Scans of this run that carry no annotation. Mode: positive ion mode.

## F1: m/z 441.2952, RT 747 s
135.0546 (65), 298.9270 (63), 313.2420 (68), 329.1580 (73), 371.1521 (70), 421.9656 (65), 438.4749 (60), 439.2880 (63), 441.2973 (999)

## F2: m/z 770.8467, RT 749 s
68.8904 (40), 158.9636 (353), 165.0944 (35), 226.8845 (40), 226.9516 (999), 227.9546 (53), 294.9377 (47), 360.9430 (37), 362.9245 (126), 430.9149 (178), 498.8958 (178), 526.8642 (46), 558.8651 (38), 566.8872 (125), 569.3733 (111), 570.3803 (121), 634.8685 (117), 702.8627 (36)

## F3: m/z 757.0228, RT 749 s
208.0963 (99), 226.9529 (183), 339.2992 (104), 353.0791 (106), 380.4128 (113), 397.4720 (97), 427.3304 (135), 447.9153 (160), 498.9141 (101), 539.9056 (101), 569.3821 (149), 592.8557 (97), 621.0008 (120), 712.3860 (999), 713.3841 (383), 714.3881 (212), 728.5114 (97), 755.4897 (115)

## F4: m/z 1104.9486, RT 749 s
158.9658 (117), 207.9642 (80), 226.9025 (102), 226.9499 (108), 294.9550 (123), 352.8938 (108), 362.9242 (174), 420.8808 (136), 457.2433 (113), 498.8874 (108), 547.3864 (122), 556.8600 (87), 558.5583 (133), 569.3802 (999), 570.3834 (223), 584.8090 (80), 685.4299 (117), 686.4187 (82)

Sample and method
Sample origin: Cyanobacteria
Acquired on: maXis
Preparation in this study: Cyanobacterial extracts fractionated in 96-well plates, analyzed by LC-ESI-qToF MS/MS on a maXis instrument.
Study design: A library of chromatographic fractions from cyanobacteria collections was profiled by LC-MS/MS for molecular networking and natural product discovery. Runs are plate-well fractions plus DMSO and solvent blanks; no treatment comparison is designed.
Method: LC-ESI-qToF MS/MS, maXis
Title: Cyanobacteria
Accession: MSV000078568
